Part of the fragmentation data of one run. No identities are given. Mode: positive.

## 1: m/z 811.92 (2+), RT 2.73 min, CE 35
680.20 = 496
680.96 = 431
723.56 = 139
736.77 = 999
737.38 = 908
738.04 = 215
788.75 = 281
793.77 = 145
1165.60 = 188
1166.56 = 135

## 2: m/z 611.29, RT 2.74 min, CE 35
195.05 = 135
366.25 = 113
397.25 = 414
398.23 = 888
399.30 = 299
448.26 = 418
449.28 = 999
450.35 = 357
578.36 = 223
579.34 = 128

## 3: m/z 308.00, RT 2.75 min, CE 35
175.07 = 59
180.16 = 42
202.10 = 255
208.12 = 63
209.19 = 74
216.12 = 25
244.04 = 814
245.09 = 119
266.05 = 516
280.02 = 999

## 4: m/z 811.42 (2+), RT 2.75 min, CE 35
666.49 = 137
680.23 = 410
681.00 = 92
722.63 = 83
736.79 = 999
737.63 = 220
788.33 = 147
1164.52 = 85
1165.55 = 160
1222.58 = 77

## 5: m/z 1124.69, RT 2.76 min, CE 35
994.63 = 69
995.64 = 55
1037.71 = 29
1038.68 = 40
1065.66 = 828
1066.63 = 999
1095.64 = 29
1096.65 = 37
1105.68 = 183
1106.64 = 238

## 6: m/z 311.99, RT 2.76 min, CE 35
203.99 = 215
205.99 = 88
211.12 = 66
246.04 = 557
247.07 = 170
248.03 = 283
269.18 = 65
270.03 = 518
282.92 = 122
284.01 = 999

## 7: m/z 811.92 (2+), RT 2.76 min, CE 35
666.21 = 126
666.97 = 118
680.29 = 608
681.02 = 364
723.20 = 238
736.78 = 999
737.47 = 959
788.36 = 198
789.07 = 219
1165.53 = 286

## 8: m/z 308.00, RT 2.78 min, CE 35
175.02 = 86
180.13 = 29
202.05 = 263
208.17 = 75
209.17 = 71
223.01 = 25
244.04 = 840
245.13 = 104
266.01 = 495
279.95 = 999

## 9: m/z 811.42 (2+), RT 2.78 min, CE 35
666.15 = 166
680.16 = 464
681.08 = 110
722.71 = 155
736.76 = 999
737.56 = 235
788.25 = 190
793.50 = 131
1164.49 = 100
1165.59 = 148

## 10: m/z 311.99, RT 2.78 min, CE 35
177.01 = 60
204.10 = 193
206.03 = 80
211.15 = 62
246.02 = 559
247.10 = 105
248.09 = 300
269.98 = 579
283.13 = 86
284.03 = 999

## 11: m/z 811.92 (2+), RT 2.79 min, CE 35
666.22 = 86
680.00 = 135
680.63 = 345
722.83 = 78
736.99 = 999
737.96 = 110
788.38 = 112
793.72 = 70
802.36 = 72
1165.56 = 172

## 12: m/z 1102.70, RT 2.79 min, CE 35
485.31 = 191
486.32 = 196
647.26 = 198
648.32 = 290
665.29 = 998
666.31 = 999
892.43 = 120
1043.77 = 115
1044.48 = 377
1084.48 = 425

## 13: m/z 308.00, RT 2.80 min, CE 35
175.03 = 80
180.21 = 33
202.09 = 254
208.11 = 63
209.09 = 92
238.07 = 22
244.04 = 821
245.12 = 122
265.93 = 501
280.05 = 999

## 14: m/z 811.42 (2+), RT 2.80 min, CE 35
666.56 = 81
680.08 = 466
680.97 = 78
723.11 = 70
736.55 = 999
737.43 = 156
788.09 = 158
1065.53 = 75
1164.53 = 167
1165.55 = 84

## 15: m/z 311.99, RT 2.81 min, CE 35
176.95 = 73
204.02 = 198
205.94 = 79
211.10 = 58
246.04 = 536
247.12 = 129
248.05 = 270
269.95 = 532
283.16 = 97
284.05 = 999

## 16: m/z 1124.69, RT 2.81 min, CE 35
994.58 = 72
995.62 = 72
1037.63 = 30
1038.75 = 49
1065.77 = 999
1066.66 = 972
1095.58 = 26
1096.66 = 45
1105.66 = 195
1106.60 = 295

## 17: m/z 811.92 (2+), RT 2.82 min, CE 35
666.35 = 116
680.43 = 687
723.08 = 176
736.81 = 999
737.53 = 555
788.31 = 179
789.06 = 139
1164.51 = 85
1165.56 = 183
1166.51 = 82

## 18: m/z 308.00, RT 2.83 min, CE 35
175.07 = 74
180.10 = 25
202.08 = 283
208.14 = 82
209.25 = 72
238.07 = 27
244.07 = 858
245.10 = 114
265.94 = 554
280.01 = 999

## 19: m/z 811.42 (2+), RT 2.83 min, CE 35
666.10 = 109
680.10 = 521
680.96 = 110
722.71 = 161
736.62 = 999
737.46 = 213
787.83 = 100
788.49 = 134
1164.54 = 147
1165.59 = 106

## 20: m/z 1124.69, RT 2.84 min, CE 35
864.57 = 24
994.52 = 60
995.59 = 68
1037.57 = 31
1038.62 = 54
1065.78 = 947
1066.65 = 999
1096.70 = 47
1105.69 = 195
1106.65 = 278

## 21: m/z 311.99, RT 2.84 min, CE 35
203.95 = 216
206.10 = 89
211.11 = 71
246.07 = 571
247.11 = 159
248.04 = 283
269.08 = 66
269.95 = 559
283.21 = 166
284.04 = 999

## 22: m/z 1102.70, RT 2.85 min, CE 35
485.33 = 244
486.30 = 194
647.27 = 339
648.40 = 229
665.30 = 999
666.34 = 688
892.27 = 89
1044.36 = 217
1083.52 = 167
1084.53 = 356

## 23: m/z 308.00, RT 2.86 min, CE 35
175.09 = 72
180.17 = 29
202.04 = 260
208.12 = 72
209.15 = 78
238.08 = 31
244.02 = 839
245.05 = 117
265.88 = 474
280.02 = 999

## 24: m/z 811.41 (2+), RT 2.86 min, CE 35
666.04 = 73
680.24 = 494
681.10 = 118
722.70 = 98
736.70 = 999
737.49 = 256
788.25 = 150
1164.60 = 94
1165.59 = 140
1222.59 = 57

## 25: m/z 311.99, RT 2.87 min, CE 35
204.08 = 191
206.11 = 102
211.09 = 79
245.26 = 88
246.05 = 535
247.08 = 149
248.07 = 316
270.05 = 527
283.09 = 153
284.04 = 999

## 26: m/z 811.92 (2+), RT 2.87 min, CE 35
666.27 = 79
680.26 = 348
681.03 = 162
723.03 = 122
736.94 = 999
737.94 = 83
788.32 = 104
789.04 = 80
793.75 = 81
1165.55 = 125

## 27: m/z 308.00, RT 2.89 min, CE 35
174.99 = 79
180.17 = 44
202.07 = 288
208.10 = 73
209.16 = 111
238.03 = 34
244.00 = 925
245.05 = 130
265.97 = 595
280.10 = 999

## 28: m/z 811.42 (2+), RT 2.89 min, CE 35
666.50 = 118
680.09 = 740
680.92 = 134
722.62 = 178
736.29 = 737
737.00 = 999
788.13 = 312
793.59 = 133
1164.54 = 245
1165.59 = 164

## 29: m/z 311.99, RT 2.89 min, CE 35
177.05 = 61
203.97 = 182
206.05 = 93
211.19 = 64
246.00 = 660
247.09 = 152
248.04 = 305
269.92 = 514
283.02 = 130
284.02 = 999

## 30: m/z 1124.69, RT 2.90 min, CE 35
863.43 = 21
994.77 = 38
995.63 = 64
1038.61 = 35
1065.67 = 352
1066.64 = 999
1067.62 = 21
1096.71 = 38
1105.72 = 99
1106.68 = 229

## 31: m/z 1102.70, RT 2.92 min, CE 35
485.33 = 197
486.25 = 215
607.20 = 108
647.31 = 244
648.36 = 301
665.27 = 923
666.35 = 999
892.48 = 150
1044.38 = 231
1084.57 = 482

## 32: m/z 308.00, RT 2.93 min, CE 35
175.05 = 66
180.13 = 31
202.01 = 254
208.15 = 65
209.17 = 70
223.03 = 33
244.09 = 774
245.06 = 104
266.02 = 494
280.02 = 999

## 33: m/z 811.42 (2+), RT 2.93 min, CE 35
666.48 = 129
679.78 = 187
680.47 = 529
722.71 = 150
728.08 = 101
736.33 = 297
736.97 = 999
788.46 = 296
1164.55 = 121
1165.52 = 169

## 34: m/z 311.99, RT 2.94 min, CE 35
177.03 = 49
204.08 = 148
206.15 = 78
210.09 = 49
246.05 = 465
247.07 = 94
248.11 = 338
269.96 = 464
283.14 = 41
284.11 = 999

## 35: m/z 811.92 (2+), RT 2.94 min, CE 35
666.23 = 111
680.25 = 484
680.90 = 191
723.01 = 190
736.80 = 999
737.51 = 652
788.55 = 277
793.61 = 130
1165.54 = 188
1166.57 = 129

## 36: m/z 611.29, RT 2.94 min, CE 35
195.13 = 141
366.28 = 109
397.27 = 403
398.31 = 893
399.34 = 152
437.21 = 127
448.23 = 426
449.26 = 999
450.28 = 176
578.25 = 288

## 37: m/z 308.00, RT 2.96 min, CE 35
175.07 = 77
180.20 = 30
202.04 = 269
208.15 = 72
209.14 = 87
237.95 = 30
244.07 = 845
245.07 = 107
265.94 = 550
280.06 = 999

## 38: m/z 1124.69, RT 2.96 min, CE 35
864.59 = 25
994.53 = 40
995.65 = 93
1037.86 = 27
1038.71 = 43
1065.72 = 627
1066.62 = 999
1096.69 = 50
1105.74 = 117
1106.64 = 296

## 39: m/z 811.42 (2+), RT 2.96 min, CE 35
680.14 = 597
680.97 = 125
722.69 = 114
736.61 = 999
737.49 = 211
788.20 = 169
788.98 = 86
793.58 = 97
1164.49 = 126
1165.52 = 146

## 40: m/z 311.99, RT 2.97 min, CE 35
177.09 = 53
203.94 = 192
206.07 = 75
211.07 = 58
246.04 = 556
247.07 = 141
248.03 = 365
269.91 = 543
283.20 = 137
284.04 = 999

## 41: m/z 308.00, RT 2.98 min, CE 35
175.07 = 79
180.17 = 37
202.06 = 251
208.05 = 66
209.09 = 73
238.10 = 34
244.04 = 844
245.14 = 105
265.92 = 491
280.09 = 999

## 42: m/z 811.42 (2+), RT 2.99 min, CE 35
680.25 = 535
681.05 = 110
723.18 = 102
736.71 = 999
737.46 = 292
788.46 = 230
1066.53 = 87
1164.56 = 99
1165.61 = 190
1222.60 = 92

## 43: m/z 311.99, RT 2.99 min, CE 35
177.02 = 62
203.99 = 185
205.99 = 79
245.32 = 74
246.12 = 625
247.10 = 171
248.05 = 342
269.96 = 528
283.13 = 151
283.98 = 999

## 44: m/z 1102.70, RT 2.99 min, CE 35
485.30 = 194
486.28 = 214
647.22 = 317
648.37 = 262
665.22 = 939
666.21 = 999
892.47 = 119
1044.48 = 220
1083.59 = 118
1084.60 = 483

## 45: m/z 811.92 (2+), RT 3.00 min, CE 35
666.49 = 165
680.21 = 488
680.97 = 272
722.81 = 129
736.74 = 999
737.48 = 724
788.63 = 320
1165.57 = 227
1166.51 = 113
1222.50 = 95

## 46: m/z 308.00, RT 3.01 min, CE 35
175.05 = 75
180.13 = 36
202.03 = 262
208.08 = 72
209.09 = 76
238.08 = 27
244.06 = 828
245.06 = 102
266.00 = 513
280.02 = 999

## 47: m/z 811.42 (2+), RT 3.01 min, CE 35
666.48 = 100
680.18 = 509
681.09 = 87
722.74 = 147
736.65 = 999
737.48 = 207
788.24 = 164
793.67 = 77
1164.52 = 127
1165.59 = 149

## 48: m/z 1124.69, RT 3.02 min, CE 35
994.59 = 74
995.70 = 77
1037.62 = 36
1038.65 = 41
1065.66 = 893
1066.65 = 999
1095.62 = 35
1096.66 = 35
1105.65 = 216
1106.66 = 251

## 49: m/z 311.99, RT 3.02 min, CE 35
204.02 = 214
206.09 = 101
211.15 = 49
246.05 = 580
247.11 = 113
248.08 = 289
249.11 = 50
269.92 = 581
283.06 = 47
284.01 = 999

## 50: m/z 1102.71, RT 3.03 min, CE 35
485.24 = 249
486.21 = 215
647.28 = 337
648.26 = 366
665.28 = 932
666.32 = 999
892.42 = 122
1044.39 = 243
1083.58 = 124
1084.62 = 380

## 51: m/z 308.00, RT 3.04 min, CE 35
175.06 = 63
180.15 = 33
202.05 = 263
208.08 = 63
209.13 = 89
223.02 = 34
244.04 = 823
245.14 = 110
265.95 = 498
279.97 = 999

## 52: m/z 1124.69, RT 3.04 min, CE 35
994.60 = 73
995.66 = 71
1037.62 = 30
1038.68 = 53
1065.62 = 954
1066.63 = 999
1095.63 = 29
1096.67 = 34
1105.69 = 206
1106.65 = 237

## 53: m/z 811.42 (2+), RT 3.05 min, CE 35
666.30 = 157
680.17 = 465
680.97 = 109
722.91 = 159
736.73 = 999
737.38 = 226
788.26 = 214
793.56 = 129
1164.46 = 110
1165.60 = 176

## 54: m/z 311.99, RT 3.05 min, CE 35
204.12 = 203
206.09 = 95
211.11 = 62
246.09 = 572
247.12 = 184
248.09 = 325
269.17 = 68
270.06 = 528
283.09 = 197
283.98 = 999

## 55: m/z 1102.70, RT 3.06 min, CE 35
485.34 = 262
486.35 = 204
647.25 = 275
648.36 = 251
665.26 = 999
666.24 = 725
892.44 = 148
1044.51 = 244
1083.76 = 237
1084.62 = 387

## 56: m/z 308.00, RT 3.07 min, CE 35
175.02 = 108
180.16 = 43
202.05 = 271
208.07 = 86
209.06 = 115
216.07 = 33
243.98 = 921
245.00 = 132
265.91 = 548
279.97 = 999

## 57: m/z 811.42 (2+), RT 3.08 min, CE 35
666.12 = 123
679.87 = 243
680.47 = 299
722.69 = 137
736.62 = 999
737.57 = 162
787.90 = 90
788.56 = 115
1164.50 = 135
1165.54 = 107

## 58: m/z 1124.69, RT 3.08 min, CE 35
994.60 = 64
995.62 = 67
1037.63 = 33
1038.66 = 34
1065.70 = 732
1066.64 = 999
1095.63 = 27
1096.61 = 33
1105.61 = 164
1106.63 = 264

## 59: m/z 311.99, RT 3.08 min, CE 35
177.12 = 62
203.98 = 168
206.00 = 88
210.08 = 56
246.01 = 569
247.00 = 132
248.04 = 284
269.92 = 580
283.01 = 109
283.99 = 999

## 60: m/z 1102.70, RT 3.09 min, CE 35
391.29 = 90
485.31 = 214
486.29 = 220
647.28 = 347
648.22 = 390
665.25 = 841
666.29 = 999
892.51 = 147
1044.53 = 359
1084.62 = 558

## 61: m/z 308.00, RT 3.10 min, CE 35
175.10 = 70
180.16 = 23
202.10 = 267
208.09 = 67
209.16 = 86
244.04 = 831
245.15 = 119
265.96 = 520
279.97 = 999

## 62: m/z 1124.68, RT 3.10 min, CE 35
994.56 = 28
995.61 = 80
1038.61 = 45
1065.79 = 259
1066.67 = 999
1067.70 = 36
1096.74 = 31
1105.82 = 57
1106.74 = 271

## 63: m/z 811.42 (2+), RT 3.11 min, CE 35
666.52 = 86
679.80 = 233
680.49 = 292
722.66 = 126
736.58 = 999
737.49 = 180
787.85 = 94
788.52 = 142
1164.55 = 153
1165.53 = 112

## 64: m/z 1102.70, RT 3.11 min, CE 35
485.24 = 229
486.22 = 220
647.28 = 252
648.34 = 242
665.27 = 999
666.24 = 772
892.56 = 133
1044.50 = 251
1083.69 = 152
1084.60 = 340

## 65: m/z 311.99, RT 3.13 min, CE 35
177.06 = 58
203.92 = 209
206.06 = 97
211.18 = 62
246.07 = 552
247.08 = 153
248.06 = 323
269.94 = 565
283.15 = 145
284.05 = 999

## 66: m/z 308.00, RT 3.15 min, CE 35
175.06 = 79
180.19 = 30
202.00 = 299
208.08 = 69
209.17 = 89
238.13 = 26
244.05 = 853
245.12 = 81
265.98 = 498
280.06 = 999

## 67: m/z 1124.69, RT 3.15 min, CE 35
994.49 = 63
995.58 = 71
1037.62 = 29
1038.73 = 38
1065.64 = 903
1066.60 = 999
1095.63 = 28
1096.67 = 33
1105.68 = 220
1106.66 = 216

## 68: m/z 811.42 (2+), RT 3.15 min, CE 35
666.36 = 224
680.28 = 731
680.97 = 195
722.79 = 133
736.73 = 999
737.46 = 639
788.53 = 315
793.79 = 122
1066.53 = 98
1165.54 = 233

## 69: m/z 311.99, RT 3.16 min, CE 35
178.97 = 40
203.97 = 227
206.09 = 102
211.16 = 61
246.06 = 571
247.05 = 102
248.05 = 308
249.11 = 57
270.00 = 610
283.99 = 999

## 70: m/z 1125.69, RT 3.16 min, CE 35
950.69 = 26
995.55 = 46
996.57 = 63
1039.72 = 40
1065.97 = 61
1066.80 = 502
1067.64 = 999
1097.66 = 30
1106.60 = 66
1107.63 = 317

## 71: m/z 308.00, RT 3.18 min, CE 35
175.11 = 75
180.10 = 31
202.09 = 261
208.11 = 81
209.02 = 89
216.13 = 27
244.01 = 889
245.13 = 132
265.93 = 514
280.01 = 999

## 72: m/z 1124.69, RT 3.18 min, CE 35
994.64 = 29
995.67 = 68
1038.71 = 33
1065.59 = 248
1066.63 = 999
1096.67 = 33
1105.67 = 54
1106.64 = 234

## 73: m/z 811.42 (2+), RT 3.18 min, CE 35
666.50 = 131
680.30 = 483
722.89 = 96
728.25 = 73
736.77 = 999
737.43 = 293
788.56 = 224
1164.57 = 116
1165.52 = 239
1222.63 = 78

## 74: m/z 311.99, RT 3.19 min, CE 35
176.98 = 60
204.06 = 183
206.09 = 87
211.08 = 61
246.01 = 635
247.13 = 151
248.03 = 278
269.89 = 544
283.02 = 81
283.98 = 999

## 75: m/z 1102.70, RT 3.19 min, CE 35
485.31 = 285
486.29 = 208
647.26 = 329
648.36 = 312
665.27 = 999
666.30 = 915
892.44 = 114
1044.44 = 262
1083.66 = 162
1084.67 = 545

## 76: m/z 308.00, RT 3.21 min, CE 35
175.08 = 93
180.20 = 43
202.06 = 327
208.09 = 60
209.18 = 71
222.96 = 34
244.05 = 892
245.15 = 128
265.98 = 592
279.96 = 999

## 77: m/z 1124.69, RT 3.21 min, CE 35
994.54 = 59
995.58 = 66
1037.66 = 27
1038.65 = 34
1065.61 = 773
1066.61 = 999
1095.63 = 33
1096.75 = 37
1105.64 = 174
1106.62 = 238

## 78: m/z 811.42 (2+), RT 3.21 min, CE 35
666.17 = 197
680.10 = 694
680.89 = 120
722.68 = 205
736.31 = 823
737.00 = 999
787.77 = 124
788.53 = 222
1164.54 = 220
1165.55 = 172

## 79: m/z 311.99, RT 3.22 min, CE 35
177.04 = 53
203.99 = 185
206.01 = 104
211.14 = 57
246.04 = 580
247.14 = 117
248.07 = 308
269.92 = 581
283.14 = 109
283.98 = 999

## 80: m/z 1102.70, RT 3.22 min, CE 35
485.27 = 224
486.27 = 202
647.22 = 298
648.33 = 282
665.30 = 999
666.28 = 948
892.39 = 125
1043.34 = 104
1044.48 = 245
1084.64 = 425

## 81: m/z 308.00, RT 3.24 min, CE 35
175.08 = 76
180.12 = 31
201.97 = 258
208.09 = 69
209.15 = 75
223.03 = 28
244.03 = 864
245.07 = 111
265.88 = 510
280.09 = 999

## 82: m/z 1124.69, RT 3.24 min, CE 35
994.60 = 47
995.69 = 61
1037.59 = 25
1038.69 = 36
1065.63 = 620
1066.61 = 999
1095.63 = 25
1096.75 = 35
1105.66 = 140
1106.70 = 232

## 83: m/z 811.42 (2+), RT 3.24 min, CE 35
666.54 = 89
679.77 = 239
680.45 = 415
722.66 = 130
736.65 = 999
737.46 = 225
788.18 = 182
1066.43 = 70
1164.54 = 138
1165.57 = 126

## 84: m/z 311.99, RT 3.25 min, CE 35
177.06 = 81
204.12 = 211
205.96 = 98
211.16 = 68
246.00 = 612
247.09 = 162
248.06 = 327
270.04 = 550
283.08 = 158
283.97 = 999

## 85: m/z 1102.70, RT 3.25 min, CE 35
485.29 = 263
486.28 = 212
647.27 = 266
648.26 = 280
665.20 = 999
666.26 = 937
892.39 = 165
1044.56 = 193
1083.52 = 146
1084.61 = 445

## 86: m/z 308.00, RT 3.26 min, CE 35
174.97 = 85
180.03 = 30
201.99 = 285
208.11 = 80
209.06 = 90
238.03 = 37
244.01 = 895
245.13 = 103
265.97 = 526
279.95 = 999

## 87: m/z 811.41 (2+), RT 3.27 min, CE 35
666.52 = 65
680.07 = 478
680.96 = 81
722.71 = 92
736.60 = 999
737.46 = 158
788.08 = 148
801.65 = 63
1164.55 = 128
1165.55 = 114

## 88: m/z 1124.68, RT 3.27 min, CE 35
863.50 = 26
994.61 = 54
995.59 = 87
1037.55 = 28
1038.65 = 40
1065.60 = 845
1066.59 = 999
1096.72 = 41
1105.71 = 187
1106.66 = 256

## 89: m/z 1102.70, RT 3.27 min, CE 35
485.25 = 183
486.30 = 156
647.28 = 274
648.31 = 206
665.21 = 999
666.26 = 638
1043.46 = 118
1044.42 = 143
1083.55 = 191
1084.63 = 292

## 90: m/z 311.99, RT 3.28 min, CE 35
176.96 = 58
204.13 = 160
206.10 = 91
246.11 = 565
247.20 = 122
248.10 = 290
269.29 = 60
269.98 = 480
283.26 = 125
284.11 = 999

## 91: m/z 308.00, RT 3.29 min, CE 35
174.94 = 72
180.05 = 27
202.07 = 311
208.12 = 85
209.13 = 99
216.14 = 22
244.08 = 820
245.15 = 117
265.96 = 565
279.99 = 999

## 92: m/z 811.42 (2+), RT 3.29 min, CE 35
666.15 = 127
680.22 = 533
680.99 = 114
722.84 = 123
736.73 = 999
737.49 = 318
788.28 = 149
789.16 = 132
793.74 = 138
1165.48 = 186

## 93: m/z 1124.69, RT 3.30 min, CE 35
994.66 = 84
995.64 = 62
1037.62 = 35
1038.70 = 36
1065.65 = 999
1066.61 = 929
1095.67 = 36
1096.64 = 35
1105.66 = 252
1106.65 = 239

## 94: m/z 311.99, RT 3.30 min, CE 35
177.11 = 57
203.97 = 195
206.02 = 85
210.06 = 53
246.02 = 630
247.17 = 140
248.19 = 290
269.90 = 562
283.21 = 135
284.10 = 999

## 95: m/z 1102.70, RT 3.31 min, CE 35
485.34 = 190
486.22 = 180
608.25 = 142
647.28 = 193
648.29 = 286
665.31 = 845
666.38 = 999
892.44 = 176
1044.62 = 282
1084.58 = 520

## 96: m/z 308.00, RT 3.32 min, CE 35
175.09 = 77
180.15 = 38
202.01 = 301
208.10 = 69
209.07 = 93
216.11 = 27
244.02 = 877
245.08 = 112
265.98 = 566
279.97 = 999

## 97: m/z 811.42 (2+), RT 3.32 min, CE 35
666.52 = 95
679.73 = 162
680.45 = 376
722.63 = 137
736.66 = 999
737.45 = 223
788.15 = 170
793.27 = 94
1164.54 = 126
1165.57 = 121

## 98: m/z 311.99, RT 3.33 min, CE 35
204.03 = 198
205.99 = 96
210.09 = 60
211.16 = 65
246.08 = 634
247.08 = 175
248.06 = 331
269.97 = 541
283.27 = 207
283.99 = 999

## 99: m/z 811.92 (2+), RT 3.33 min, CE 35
666.20 = 128
680.43 = 691
722.80 = 123
736.80 = 999
737.50 = 506
788.60 = 279
794.03 = 104
1066.48 = 87
1165.52 = 185
1166.56 = 95

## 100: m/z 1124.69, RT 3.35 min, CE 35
994.58 = 54
995.68 = 61
1038.65 = 31
1065.62 = 599
1066.61 = 999
1067.53 = 40
1095.67 = 21
1096.79 = 42
1105.64 = 146
1106.62 = 289

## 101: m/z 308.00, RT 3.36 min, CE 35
174.94 = 88
180.18 = 27
202.02 = 294
208.09 = 76
209.07 = 76
238.00 = 33
244.10 = 831
245.18 = 112
265.94 = 492
280.01 = 999

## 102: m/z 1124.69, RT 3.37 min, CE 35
994.59 = 73
995.65 = 76
1037.64 = 30
1038.62 = 40
1065.73 = 986
1066.61 = 999
1095.58 = 29
1096.63 = 39
1105.64 = 226
1106.69 = 243

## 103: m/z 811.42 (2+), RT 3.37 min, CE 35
666.46 = 144
680.19 = 451
680.96 = 118
722.77 = 88
736.78 = 999
737.58 = 260
788.28 = 143
788.95 = 75
1164.49 = 117
1165.51 = 179

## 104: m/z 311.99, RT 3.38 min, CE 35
203.91 = 195
206.13 = 86
210.05 = 59
211.17 = 64
246.00 = 582
247.08 = 120
248.06 = 297
269.96 = 508
283.03 = 111
283.96 = 999

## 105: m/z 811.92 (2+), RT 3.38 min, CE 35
680.10 = 413
680.96 = 428
723.06 = 212
736.71 = 964
737.49 = 999
788.28 = 130
788.98 = 209
794.03 = 156
1165.56 = 219
1166.61 = 136

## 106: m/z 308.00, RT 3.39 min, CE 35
174.99 = 76
180.11 = 32
202.05 = 266
208.11 = 74
209.14 = 104
238.03 = 34
244.04 = 886
245.14 = 156
266.02 = 595
279.98 = 999

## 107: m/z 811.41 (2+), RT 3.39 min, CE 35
666.51 = 98
680.31 = 502
722.81 = 157
728.04 = 72
736.72 = 999
737.45 = 314
788.35 = 226
793.68 = 75
1164.58 = 73
1165.55 = 221

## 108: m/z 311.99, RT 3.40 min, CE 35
176.94 = 59
204.03 = 174
206.06 = 91
211.11 = 54
246.08 = 589
247.04 = 150
248.05 = 306
269.96 = 559
283.10 = 139
284.01 = 999

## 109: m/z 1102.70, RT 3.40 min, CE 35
485.29 = 232
486.25 = 181
647.29 = 311
648.40 = 179
665.22 = 999
666.25 = 541
892.36 = 116
1044.48 = 132
1083.70 = 267
1084.61 = 324

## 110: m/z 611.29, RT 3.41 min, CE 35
195.11 = 119
397.23 = 387
398.25 = 839
399.26 = 251
437.22 = 135
448.26 = 413
449.22 = 999
450.18 = 294
578.31 = 267
579.29 = 121

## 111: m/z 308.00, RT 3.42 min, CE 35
175.05 = 94
180.16 = 32
202.05 = 292
208.11 = 84
209.14 = 91
223.07 = 21
244.09 = 819
245.08 = 135
266.04 = 523
280.01 = 999

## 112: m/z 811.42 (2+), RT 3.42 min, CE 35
666.61 = 111
680.22 = 556
681.05 = 118
723.08 = 131
736.70 = 999
737.44 = 315
788.30 = 186
1164.60 = 116
1165.54 = 180
1166.39 = 91

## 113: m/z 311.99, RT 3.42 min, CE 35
176.92 = 68
203.99 = 199
205.98 = 82
210.13 = 71
246.05 = 585
247.11 = 144
247.99 = 275
269.88 = 615
283.20 = 115
283.97 = 999

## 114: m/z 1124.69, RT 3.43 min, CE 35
863.49 = 28
994.56 = 70
995.66 = 63
1038.65 = 37
1065.64 = 999
1066.60 = 937
1095.61 = 36
1096.66 = 27
1105.67 = 233
1106.65 = 221

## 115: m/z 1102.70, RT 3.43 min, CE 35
485.22 = 172
486.26 = 169
607.35 = 72
647.25 = 161
648.31 = 247
665.21 = 587
666.31 = 999
892.44 = 101
1044.51 = 161
1084.54 = 391

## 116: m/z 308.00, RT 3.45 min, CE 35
175.11 = 71
180.21 = 30
202.00 = 256
208.11 = 67
209.09 = 84
237.99 = 28
244.03 = 868
245.11 = 118
265.94 = 520
279.95 = 999

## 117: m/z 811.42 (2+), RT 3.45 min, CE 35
666.16 = 124
679.92 = 269
680.53 = 237
723.09 = 69
736.61 = 999
737.45 = 106
788.12 = 186
793.64 = 72
1164.56 = 156
1165.59 = 104

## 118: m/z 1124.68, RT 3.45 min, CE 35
863.53 = 29
994.57 = 62
995.62 = 72
1038.65 = 30
1065.72 = 999
1066.60 = 923
1095.66 = 30
1096.62 = 29
1105.62 = 226
1106.60 = 262
